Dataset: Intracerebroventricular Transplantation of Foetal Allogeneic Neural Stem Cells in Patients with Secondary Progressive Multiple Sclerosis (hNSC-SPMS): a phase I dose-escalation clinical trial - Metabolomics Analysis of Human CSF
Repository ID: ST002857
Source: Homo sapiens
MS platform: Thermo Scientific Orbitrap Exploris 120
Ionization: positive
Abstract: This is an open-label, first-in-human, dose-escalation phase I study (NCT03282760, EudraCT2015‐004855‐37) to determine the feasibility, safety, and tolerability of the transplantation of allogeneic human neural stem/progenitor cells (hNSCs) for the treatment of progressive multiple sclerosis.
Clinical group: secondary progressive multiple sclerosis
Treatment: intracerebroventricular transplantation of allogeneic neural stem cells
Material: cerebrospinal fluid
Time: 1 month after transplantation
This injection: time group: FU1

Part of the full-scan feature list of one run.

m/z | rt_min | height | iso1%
487.109 | 3.43 | 2.1e5 | -
723.165 | 3.43 | 8.2e4 | 51
702.214 | 3.44 | 6.0e5 | 55
559.096 | 3.44 | 1.8e5 | 37
411.094 | 3.44 | 1.1e5 | -
554.140 | 3.44 | 7.1e4 | 39
723.143 | 3.44 | 6.0e4 | 58
521.118 | 3.44 | 5.3e4 | 44
931.205 | 3.45 | 6.9e4 | 74
480.157 | 3.45 | 6.7e4 | -
698.500 | 3.45 | 9.6e4 | 54
626.216 | 3.45 | 9.4e4 | -
99.055 | 3.46 | 6.8e5 | -
124.087 | 3.46 | 6.3e5 | -
163.098 | 3.46 | 2.6e5 | -
123.079 | 3.46 | 2.6e5 | -
140.082 | 3.46 | 1.7e5 | -
179.093 | 3.46 | 1.0e5 | -
161.082 | 3.46 | 9.8e4 | -
464.130 | 3.46 | 9.7e4 | -
122.071 | 3.46 | 8.1e4 | -
148.087 | 3.46 | 5.9e4 | -
176.106 | 3.46 | 5.6e4 | -
202.109 | 3.46 | 5.4e4 | -
696.484 | 3.46 | 5.4e4 | 41
96.068 | 3.46 | 5.0e4 | -
136.087 | 3.46 | 4.5e4 | -
135.079 | 3.46 | 4.2e4 | -
149.082 | 3.46 | 4.2e4 | -
98.071 | 3.46 | 4.1e4 | -
167.093 | 3.46 | 3.7e4 | -
85.076 | 3.47 | 5.4e5 | -
113.071 | 3.47 | 5.2e5 | -
83.060 | 3.47 | 4.0e5 | -
87.092 | 3.47 | 2.5e5 | -
101.071 | 3.47 | 9.6e4 | -
153.113 | 3.47 | 8.8e4 | -
95.061 | 3.47 | 7.7e4 | -
127.087 | 3.47 | 3.8e4 | -
97.076 | 3.47 | 1.1e5 | -
631.172 | 3.47 | 7.5e4 | -
653.441 | 3.47 | 6.2e4 | 47
627.216 | 3.47 | 5.4e4 | -
685.187 | 3.47 | 4.7e4 | -
693.117 | 3.47 | 2.5e5 | 60
859.130 | 3.47 | 9.5e4 | 70
854.176 | 3.47 | 6.3e4 | 66
709.148 | 3.47 | 5.1e4 | 56
835.124 | 3.48 | 3.4e5 | 69
879.168 | 3.48 | 1.5e5 | -
727.144 | 3.48 | 1.3e5 | 65
691.398 | 3.48 | 8.5e4 | 48
688.162 | 3.48 | 7.7e4 | -
789.118 | 3.48 | 3.9e4 | 73
817.194 | 3.48 | 4.5e5 | 71
689.162 | 3.48 | 5.5e4 | 62
882.166 | 3.48 | 4.1e4 | 56
947.156 | 3.48 | 3.8e4 | 91
925.174 | 3.49 | 8.9e4 | 85
352.358 | 3.49 | 3.8e4 | -
862.182 | 3.49 | 2.8e5 | 42
745.154 | 3.49 | 2.1e5 | 74
941.232 | 3.49 | 4.3e4 | -
789.162 | 3.49 | 4.1e4 | -
877.160 | 3.50 | 1.3e5 | 77
880.169 | 3.50 | 1.1e5 | 60
805.149 | 3.50 | 9.8e4 | 54
114.073 | 3.50 | 8.8e4 | -
878.247 | 3.50 | 7.9e4 | 85
165.113 | 3.50 | 7.8e4 | -
799.142 | 3.50 | 7.4e4 | -
821.191 | 3.50 | 6.3e4 | 38
329.160 | 3.50 | 6.2e4 | -
748.152 | 3.50 | 5.1e4 | 55
338.342 | 3.50 | 4.4e4 | -
880.264 | 3.50 | 1.4e5 | 79
248.170 | 3.50 | 4.3e4 | -
940.231 | 3.51 | 5.1e4 | -
942.228 | 3.51 | 3.8e4 | 65
87.092 | 3.51 | 4.5e5 | -
123.079 | 3.51 | 3.9e5 | -
128.118 | 3.51 | 3.2e5 | -
126.103 | 3.51 | 2.7e5 | -
111.092 | 3.51 | 2.4e5 | -
163.098 | 3.51 | 2.3e5 | -
140.082 | 3.51 | 2.0e5 | -
110.071 | 3.51 | 1.8e5 | -
97.076 | 3.51 | 1.7e5 | -
101.071 | 3.51 | 1.7e5 | -
112.087 | 3.51 | 1.5e5 | -
153.113 | 3.51 | 1.4e5 | -
96.068 | 3.51 | 9.7e4 | -
122.071 | 3.51 | 9.5e4 | -
95.060 | 3.51 | 9.0e4 | -
98.071 | 3.51 | 8.7e4 | -
136.087 | 3.51 | 8.0e4 | -
138.103 | 3.51 | 7.8e4 | -
155.129 | 3.51 | 7.4e4 | -
149.082 | 3.51 | 7.0e4 | -
151.098 | 3.51 | 6.6e4 | -
88.076 | 3.51 | 6.5e4 | -
167.129 | 3.51 | 6.3e4 | -
114.103 | 3.51 | 5.9e4 | -
101.108 | 3.51 | 5.9e4 | -
100.076 | 3.51 | 5.7e4 | -
108.068 | 3.51 | 5.3e4 | -
169.145 | 3.51 | 4.9e4 | -
167.093 | 3.51 | 4.9e4 | -
120.056 | 3.51 | 4.5e4 | -
101.035 | 3.51 | 4.5e4 | -
109.076 | 3.51 | 4.2e4 | -
131.082 | 3.51 | 3.9e4 | -
74.060 | 3.51 | 3.8e4 | -
671.136 | 3.52 | 5.0e4 | 46
176.106 | 3.52 | 4.7e4 | -
769.115 | 3.52 | 4.0e4 | 74
313.274 | 3.52 | 1.1e5 | 27
859.132 | 3.52 | 6.2e4 | -
872.400 | 3.53 | 4.0e4 | 57
124.087 | 3.53 | 5.5e5 | -
107.061 | 3.53 | 7.9e4 | -
85.076 | 3.54 | 5.4e5 | -
83.061 | 3.54 | 3.2e5 | -
87.092 | 3.54 | 1.7e5 | -
524.129 | 3.54 | 1.0e5 | 45
529.085 | 3.54 | 3.5e5 | 43
647.166 | 3.54 | 1.1e5 | 47
871.398 | 3.54 | 6.3e4 | -
563.125 | 3.54 | 6.2e4 | -
781.189 | 3.55 | 5.0e5 | 71
776.233 | 3.55 | 1.3e5 | 67
649.125 | 3.55 | 1.1e5 | 50
718.209 | 3.55 | 7.2e4 | 53
619.135 | 3.55 | 6.6e4 | 50
507.103 | 3.55 | 5.5e4 | 36
780.191 | 3.56 | 2.4e5 | -
807.129 | 3.56 | 3.9e4 | 81
83.060 | 3.57 | 1.5e5 | -
284.295 | 3.57 | 4.3e4 | -
762.181 | 3.58 | 4.1e5 | 72
738.305 | 3.58 | 1.1e5 | 61
783.110 | 3.58 | 1.0e5 | 60
99.055 | 3.59 | 6.3e5 | -
743.260 | 3.59 | 6.0e5 | 63
488.873 | 3.59 | 1.1e5 | -
216.923 | 3.59 | 2.4e5 | -
331.284 | 3.59 | 2.2e5 | -
352.898 | 3.59 | 1.0e5 | -
179.093 | 3.59 | 5.0e4 | -
310.311 | 3.59 | 4.0e4 | -
87.092 | 3.60 | 1.5e5 | -
163.098 | 3.60 | 1.3e5 | -
556.860 | 3.60 | 9.1e4 | -
101.071 | 3.60 | 8.3e4 | -
153.113 | 3.60 | 5.3e4 | -
760.201 | 3.60 | 5.2e4 | 56
668.177 | 3.60 | 4.1e4 | -
124.087 | 3.60 | 4.9e5 | -
85.076 | 3.60 | 3.9e5 | -
83.061 | 3.60 | 3.1e5 | -
472.902 | 3.60 | 2.9e5 | -
647.166 | 3.60 | 1.8e5 | 58
738.160 | 3.60 | 1.4e5 | 59
855.207 | 3.60 | 1.1e5 | 71
218.920 | 3.60 | 7.8e4 | -
567.892 | 3.60 | 6.1e4 | -
242.925 | 3.60 | 4.3e4 | -
635.880 | 3.60 | 4.1e4 | -
155.129 | 3.60 | 4.1e4 | -
745.239 | 3.60 | 3.7e4 | -
737.159 | 3.60 | 1.8e5 | -
420.885 | 3.60 | 1.2e5 | -
726.531 | 3.60 | 7.2e4 | 57
880.827 | 3.60 | 6.2e4 | -
642.211 | 3.60 | 4.3e4 | 49
698.500 | 3.61 | 1.8e5 | 41
326.877 | 3.61 | 6.0e4 | -
765.157 | 3.61 | 5.4e4 | -
703.867 | 3.61 | 5.4e4 | -
760.823 | 3.61 | 5.1e4 | -
719.429 | 3.61 | 4.9e4 | 41
746.240 | 3.61 | 4.1e4 | 42
703.455 | 3.61 | 6.5e5 | 45
718.209 | 3.61 | 3.4e5 | 59
843.134 | 3.61 | 7.0e4 | 69
739.138 | 3.61 | 6.4e4 | 59
740.157 | 3.61 | 4.6e4 | -
432.918 | 3.61 | 4.5e4 | -
667.177 | 3.62 | 6.9e4 | -
786.166 | 3.62 | 3.8e4 | -
906.826 | 3.62 | 1.0e5 | 17
295.942 | 3.62 | 4.2e4 | -
228.956 | 3.63 | 7.4e4 | -
83.060 | 3.64 | 1.7e5 | -
87.092 | 3.64 | 1.1e5 | -
111.092 | 3.64 | 6.4e4 | -
103.956 | 3.64 | 5.4e4 | -
135.003 | 3.64 | 9.8e4 | -
364.931 | 3.64 | 4.0e4 | -
123.964 | 3.65 | 5.6e4 | -
